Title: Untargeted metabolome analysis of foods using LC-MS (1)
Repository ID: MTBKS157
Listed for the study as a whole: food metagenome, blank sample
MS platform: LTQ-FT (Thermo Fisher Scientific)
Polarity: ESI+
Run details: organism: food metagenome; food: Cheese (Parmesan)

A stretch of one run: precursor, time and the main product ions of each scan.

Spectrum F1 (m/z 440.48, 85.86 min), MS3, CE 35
410.1466 17
193.8712 26
193.1783 100
183.7921 35
156.0015 25
154.8123 89
136.8863 42

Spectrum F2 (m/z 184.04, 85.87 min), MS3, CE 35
124.9261 21
86.0080 100
59.9341 17

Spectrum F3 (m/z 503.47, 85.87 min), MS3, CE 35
444.8324 18
444.1911 100
265.3670 14
264.3125 15
261.2430 7

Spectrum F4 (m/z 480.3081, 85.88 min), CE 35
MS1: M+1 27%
462.2948 6
339.2809 100

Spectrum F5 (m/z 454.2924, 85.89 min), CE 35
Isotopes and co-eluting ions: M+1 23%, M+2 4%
437.1992 43
436.2276 100
314.3308 19
313.3155 42

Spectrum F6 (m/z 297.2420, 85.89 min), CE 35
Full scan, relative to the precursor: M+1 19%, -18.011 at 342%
279.1972 100
261.2589 11
243.2737 5
239.2876 5

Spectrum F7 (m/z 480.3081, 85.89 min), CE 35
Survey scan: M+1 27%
463.2440 6
340.3087 100
339.3385 20

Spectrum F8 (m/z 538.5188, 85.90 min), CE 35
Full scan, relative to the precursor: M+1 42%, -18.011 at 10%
520.4554 100
365.5266 6

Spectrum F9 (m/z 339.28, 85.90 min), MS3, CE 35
265.2457 100
247.2454 60
205.1364 7
195.0956 6
191.1582 9
177.0606 11
163.1435 12
151.2269 12
149.1233 29
135.0327 37
125.0123 12
120.9811 41
110.9991 10
109.0045 22

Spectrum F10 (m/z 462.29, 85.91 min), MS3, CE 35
444.5342 61
419.2260 100
308.2798 60
264.8919 10
212.4185 13

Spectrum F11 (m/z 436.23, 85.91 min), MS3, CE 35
393.2302 100
313.5237 8
282.3938 5

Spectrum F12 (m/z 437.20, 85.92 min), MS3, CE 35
419.4040 14
394.2691 71
393.2565 100
294.2071 8
283.2487 6
282.4218 7

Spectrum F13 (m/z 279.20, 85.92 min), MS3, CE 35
261.2036 100
243.2339 35
237.2358 18
223.3321 17
221.2079 32
209.2086 13
191.1545 15
186.9895 14
164.9723 14
160.9722 17
151.0500 10
123.1447 11
111.0738 11
95.0323 12

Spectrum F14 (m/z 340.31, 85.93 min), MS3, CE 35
266.2575 97
265.1927 26
248.2990 100
247.3879 27
192.3388 14
191.6833 14
164.0302 12
162.9778 12
152.0668 19
150.0305 14
149.0194 12
136.0157 24
120.8993 29
109.9523 15

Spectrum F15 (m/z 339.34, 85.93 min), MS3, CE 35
265.4144 100
247.4207 85
209.0392 8
205.3166 21
194.8619 7
177.2508 43
165.1866 7
163.1770 33
149.1087 28
138.9044 6
135.0623 29
124.9503 5
120.9226 27
100.8355 19

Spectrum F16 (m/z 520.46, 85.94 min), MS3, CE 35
502.5047 65
490.3811 12
282.1545 10
264.3499 100

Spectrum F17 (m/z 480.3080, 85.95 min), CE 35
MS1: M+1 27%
462.3214 6
339.3091 100

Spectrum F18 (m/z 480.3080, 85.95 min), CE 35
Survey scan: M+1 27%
463.3824 5
462.4550 5
340.3508 100
339.3761 70

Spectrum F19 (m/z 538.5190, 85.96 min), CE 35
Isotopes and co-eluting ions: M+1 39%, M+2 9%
520.4963 100

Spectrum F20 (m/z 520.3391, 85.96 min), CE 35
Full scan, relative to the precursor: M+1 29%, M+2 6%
503.4150 63
502.4016 100
264.3134 19
185.1160 10
183.9727 80

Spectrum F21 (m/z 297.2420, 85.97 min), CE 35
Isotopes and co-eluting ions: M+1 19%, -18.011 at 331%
279.1836 100
261.2660 13
243.1215 7
239.0891 4

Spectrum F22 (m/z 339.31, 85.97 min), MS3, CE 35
265.2525 100
247.2225 80
205.1554 10
177.1568 12
165.1215 12
163.1990 21
153.1534 10
151.0575 12
149.1049 43
137.0975 11
135.0516 44
121.0175 34
111.0952 11
109.0850 14

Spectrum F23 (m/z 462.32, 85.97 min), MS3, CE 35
419.3243 100
363.5270 16
349.2328 11
317.7389 5
265.4301 11
221.7459 16
154.9141 4

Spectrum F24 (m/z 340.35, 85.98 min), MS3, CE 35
266.3228 100
265.3780 41
248.2836 49
247.5011 37
195.6422 15
166.1331 13
164.1375 13
149.1748 21
136.0754 21
122.9959 16
122.0884 18
112.0718 16
108.9485 14
108.1352 17

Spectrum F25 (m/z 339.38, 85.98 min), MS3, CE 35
265.2689 100
251.1690 5
247.1828 50
191.1179 10
181.2753 9
178.3042 8
163.1681 7
153.0135 22
151.2131 10
148.9829 7
135.0305 15
121.0817 19
109.0031 14
107.2379 9

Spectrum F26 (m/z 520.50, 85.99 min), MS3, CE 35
502.4494 44
490.5886 11
475.4464 5
282.3135 12
264.3761 100
256.3959 6
252.2094 12
247.1542 5
210.9834 5

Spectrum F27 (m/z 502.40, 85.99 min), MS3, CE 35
444.4192 65
443.3619 100
319.7245 6
264.3294 56
163.0877 9

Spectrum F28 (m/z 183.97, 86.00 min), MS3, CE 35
124.8896 44
86.0368 100
60.1392 5

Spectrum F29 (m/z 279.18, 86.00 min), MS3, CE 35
261.3292 100
243.2980 19
221.2747 11
219.1573 7
203.2994 8
201.2339 10
195.2430 10
179.2354 11
177.3202 7
165.1836 10
162.9034 9
137.2394 8
122.9383 15
95.0037 12

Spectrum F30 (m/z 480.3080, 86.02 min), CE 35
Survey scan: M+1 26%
463.2870 7
462.2389 5
340.3954 100
339.3409 67

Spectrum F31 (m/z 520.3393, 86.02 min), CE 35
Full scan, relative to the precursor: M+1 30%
503.4780 83
502.5878 93
264.2894 29
185.1119 19
184.0256 100

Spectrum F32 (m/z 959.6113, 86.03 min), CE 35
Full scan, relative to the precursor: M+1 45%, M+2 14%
941.8965 4
634.5685 5
603.6475 4
480.2684 100
339.3734 48

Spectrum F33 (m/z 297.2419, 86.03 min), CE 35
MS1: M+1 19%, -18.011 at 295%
279.1910 100
261.1897 14
243.2871 8

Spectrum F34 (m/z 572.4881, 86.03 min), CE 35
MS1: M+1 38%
512.8773 7
440.4792 53
439.4415 100
412.5026 6
411.2462 24
384.4173 31
383.4048 20
356.3078 6
340.3622 6
328.4074 33
327.3282 70
300.1776 11
299.1104 21
261.2447 5

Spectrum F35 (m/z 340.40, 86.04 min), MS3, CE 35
266.3593 100
265.6851 28
248.2681 81
247.3415 14
191.0974 17
166.2119 14
165.0349 20
164.0571 19
150.1146 14
149.0252 21
135.0564 28
122.9301 17
121.9893 15
120.9613 30

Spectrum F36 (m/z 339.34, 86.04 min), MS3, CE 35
265.3452 100
247.2294 66
195.2412 8
191.1667 12
179.1804 6
177.0759 6
163.0856 22
149.2101 29
139.0049 9
134.9762 26
124.8975 6
122.8531 9
120.9523 41
108.9523 22

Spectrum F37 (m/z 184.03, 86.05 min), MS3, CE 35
166.2820 24
124.9204 11
85.9376 100
59.9649 11

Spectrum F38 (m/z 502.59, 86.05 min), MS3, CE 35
474.8111 6
458.5233 6
444.4130 100
443.6022 85
418.3124 5
308.5577 6
307.5169 18
264.3969 39
249.7896 5
219.3507 7
217.4360 9
166.1775 10
163.1332 4

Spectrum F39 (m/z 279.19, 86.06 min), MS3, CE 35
261.2880 100
243.1912 38
223.3629 12
220.6219 10
209.1562 14
205.1339 12
201.0532 13
173.0800 11
165.1897 27
161.1604 17
151.2414 16
137.1071 13
120.9537 27
95.1197 10

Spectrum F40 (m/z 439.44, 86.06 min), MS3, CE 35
295.2502 21
239.3451 20
221.0679 35
210.9205 100
190.2708 10
183.3002 32
155.1275 37
137.1636 18

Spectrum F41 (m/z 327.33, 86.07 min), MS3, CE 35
154.9973 100
153.7254 11
126.9563 12
99.1912 16
95.1278 5

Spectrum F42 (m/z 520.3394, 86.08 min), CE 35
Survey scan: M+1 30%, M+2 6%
502.5327 100
264.2646 5
183.9850 80

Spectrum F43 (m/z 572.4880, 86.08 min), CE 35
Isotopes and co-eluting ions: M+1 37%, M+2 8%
439.4131 100
411.4590 32
387.2880 7
383.3221 35
355.3932 18
327.2655 64
299.3619 15

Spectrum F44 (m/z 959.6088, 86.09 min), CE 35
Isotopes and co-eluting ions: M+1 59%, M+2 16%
952.7271 4
480.1637 100
339.3075 59

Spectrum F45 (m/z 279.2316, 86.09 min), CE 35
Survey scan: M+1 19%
261.2168 100
243.2866 52
223.1312 20
219.1814 14
209.1187 17
204.9021 20
195.1184 19
179.0467 15
168.9275 11
165.0721 21
137.1412 16
123.0748 24
109.0281 14
94.9475 13

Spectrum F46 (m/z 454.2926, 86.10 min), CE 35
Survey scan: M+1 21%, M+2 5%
436.2829 100
313.3684 51

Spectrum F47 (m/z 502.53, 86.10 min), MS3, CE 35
443.3907 100
319.3710 4
307.4059 5

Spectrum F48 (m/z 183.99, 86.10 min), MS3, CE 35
124.9558 48
85.9996 100
71.0600 9

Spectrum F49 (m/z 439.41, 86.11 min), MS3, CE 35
285.5044 7
273.3817 8
211.0504 100
193.1081 11
183.1175 26
155.2057 35
137.0354 20
114.3169 7

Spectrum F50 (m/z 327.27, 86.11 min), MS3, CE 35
154.9758 100
137.2852 13
112.8431 12
98.9401 12
87.2606 5

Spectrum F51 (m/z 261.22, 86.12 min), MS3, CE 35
243.2085 100
215.1187 4
173.2303 8
149.1460 24
145.0501 4
134.8439 9
117.0728 7
95.0834 5

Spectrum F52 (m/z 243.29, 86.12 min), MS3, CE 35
215.0065 19
201.0383 19
187.0032 52
173.1257 100
159.0865 6
149.0277 29
147.0100 19
132.9698 5
107.0636 11
105.2503 4

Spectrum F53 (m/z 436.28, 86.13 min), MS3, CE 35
418.5229 50
393.3222 100
282.6992 11
249.9330 6

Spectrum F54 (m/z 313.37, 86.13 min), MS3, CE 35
257.3307 100
186.9917 12
137.0898 24
127.1446 23
123.0851 26
110.9005 15
95.1120 16

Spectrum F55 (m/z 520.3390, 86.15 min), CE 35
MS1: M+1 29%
502.5050 100
183.9795 77

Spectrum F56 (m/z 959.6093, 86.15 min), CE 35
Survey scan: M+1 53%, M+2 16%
941.7603 10
915.4770 4
899.8702 6
709.9620 7
539.9086 6
480.1838 100
339.4170 41

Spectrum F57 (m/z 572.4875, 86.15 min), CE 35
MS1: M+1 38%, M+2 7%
439.4381 100
411.4704 22
383.4003 32
355.3246 15
327.2944 55
299.2993 17

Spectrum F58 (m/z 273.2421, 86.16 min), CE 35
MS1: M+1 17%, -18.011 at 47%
256.1319 13
255.1258 100

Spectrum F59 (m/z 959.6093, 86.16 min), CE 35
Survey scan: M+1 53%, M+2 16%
875.3564 10
817.8203 5
736.8503 9
657.9744 4
617.6271 8
481.1036 13
480.2571 100
339.3854 56

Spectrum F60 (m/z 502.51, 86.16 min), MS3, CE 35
460.0851 9
443.2870 100
433.3791 4
271.3699 5
264.3516 18
163.0162 5

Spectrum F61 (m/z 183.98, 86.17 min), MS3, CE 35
165.9818 9
124.8938 61
86.0083 100
59.6463 4

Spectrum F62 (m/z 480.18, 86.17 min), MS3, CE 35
462.4213 10
339.3491 100

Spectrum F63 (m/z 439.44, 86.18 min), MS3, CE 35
397.6834 18
295.2271 40
211.0148 24
183.1727 100
155.2696 32

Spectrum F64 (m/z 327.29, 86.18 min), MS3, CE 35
155.3416 36
154.6849 53
137.1428 100
94.9217 43

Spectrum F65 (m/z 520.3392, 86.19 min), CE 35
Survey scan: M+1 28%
502.3997 100
184.0172 81

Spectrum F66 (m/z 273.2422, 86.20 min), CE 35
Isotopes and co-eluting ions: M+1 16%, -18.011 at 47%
255.0604 100
245.3643 5
213.3008 5
184.9627 9
116.5917 7

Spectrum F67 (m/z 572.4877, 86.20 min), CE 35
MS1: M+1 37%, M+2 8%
439.4081 100
411.4551 18
387.0175 4
383.4674 28
327.3135 61
299.2905 17

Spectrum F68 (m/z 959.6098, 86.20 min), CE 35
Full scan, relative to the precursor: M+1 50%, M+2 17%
826.0517 23
694.5087 24
481.3214 100
480.2315 73
463.3132 12
339.0219 46
270.7113 9

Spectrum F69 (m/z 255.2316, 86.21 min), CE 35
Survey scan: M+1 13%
237.2164 100
219.1675 22
199.1143 8
184.9700 6
171.1358 4
156.9770 5

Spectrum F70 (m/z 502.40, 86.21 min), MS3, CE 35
443.3658 100
264.3028 9

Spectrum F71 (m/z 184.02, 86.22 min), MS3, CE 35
166.1626 7
124.9705 41
85.9773 100
59.9285 26

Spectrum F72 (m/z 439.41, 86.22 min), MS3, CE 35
213.3634 9
210.9881 25
154.9971 100
151.1295 5
137.1478 42
127.2895 6

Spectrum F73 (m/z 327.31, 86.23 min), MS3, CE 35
155.1772 100
127.2953 25
98.7525 43

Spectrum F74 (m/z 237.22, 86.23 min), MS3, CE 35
219.2400 100
163.0390 4
135.1049 5
109.0046 6
80.9701 5

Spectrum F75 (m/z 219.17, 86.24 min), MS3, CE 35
191.2574 31
177.0163 41
165.8030 5
162.9615 100
149.0315 90
136.9330 10
135.1270 37
122.9581 12
120.9482 31
109.0736 8
107.1450 6
94.9136 12
79.1926 7
67.2203 12

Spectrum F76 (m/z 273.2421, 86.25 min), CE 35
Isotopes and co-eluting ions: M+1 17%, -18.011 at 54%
255.1813 100
245.2169 6
237.0612 5
176.9044 5

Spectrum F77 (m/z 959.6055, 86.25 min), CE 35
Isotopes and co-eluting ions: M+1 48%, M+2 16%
897.4864 5
534.8066 5
481.2995 43
480.3516 100
359.4036 11
340.3336 22
339.2935 47

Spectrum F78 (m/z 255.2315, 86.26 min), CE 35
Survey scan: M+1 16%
237.1566 100
219.2503 21
199.1134 6
185.1328 8
170.9754 9
157.0688 4

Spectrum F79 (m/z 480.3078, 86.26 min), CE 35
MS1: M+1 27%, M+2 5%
464.4913 19
341.3344 100
340.3409 31
339.2938 34

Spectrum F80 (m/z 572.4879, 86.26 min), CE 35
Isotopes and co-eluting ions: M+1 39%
440.5261 56
439.4684 100
412.4351 10
411.4669 27
388.4756 8
387.2499 5
384.4727 18
383.3173 30
356.2488 8
355.4110 20
328.3794 27
327.3171 64
300.3143 8
299.3226 29

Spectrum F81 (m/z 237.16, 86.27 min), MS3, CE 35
219.2612 100
163.0034 9
149.0769 8
136.9113 5
135.2045 4
109.0406 4

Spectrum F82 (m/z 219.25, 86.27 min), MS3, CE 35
191.4537 12
177.1673 37
163.0414 86
151.3791 9
149.0668 100
137.2599 5
135.0294 92
122.9834 34
109.0490 8
106.8601 18
95.1257 14
92.8733 24

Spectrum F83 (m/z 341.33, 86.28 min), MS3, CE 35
267.3793 100
266.2644 40
265.3395 22
249.2612 86
247.3100 28
210.4189 15
209.1782 46
182.9749 21
179.0190 35
151.1702 50
136.1981 20
122.0818 52
110.2454 24
109.0358 25

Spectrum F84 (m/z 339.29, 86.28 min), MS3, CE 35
265.3578 62
227.3197 87
191.1440 98
163.0446 65
152.4577 23
151.0630 46
148.8062 54
135.1683 100
120.9041 79
110.9573 37

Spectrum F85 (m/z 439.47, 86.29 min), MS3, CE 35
285.1376 55
207.2419 100
182.7243 59

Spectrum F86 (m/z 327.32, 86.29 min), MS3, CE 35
154.8690 100
94.8736 66

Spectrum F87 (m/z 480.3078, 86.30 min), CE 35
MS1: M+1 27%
462.2769 7
339.3250 100

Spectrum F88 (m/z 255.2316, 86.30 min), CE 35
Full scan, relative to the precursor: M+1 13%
237.1357 100
219.1450 23
199.0844 6
185.0791 8
171.0761 7
157.0412 7

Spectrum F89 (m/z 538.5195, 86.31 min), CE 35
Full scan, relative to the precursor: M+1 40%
520.4965 100

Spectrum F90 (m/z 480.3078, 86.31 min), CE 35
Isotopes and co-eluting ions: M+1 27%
464.3943 21
341.4187 100
340.3023 32
339.3773 21

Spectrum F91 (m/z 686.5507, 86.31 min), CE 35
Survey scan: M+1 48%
669.5649 8
668.6426 30
642.1921 11
637.4687 23
567.5391 20
566.5411 17
565.6132 14
549.7141 71
537.3461 56
493.7181 6
409.4610 49
383.3148 51
381.0186 18
355.4150 100
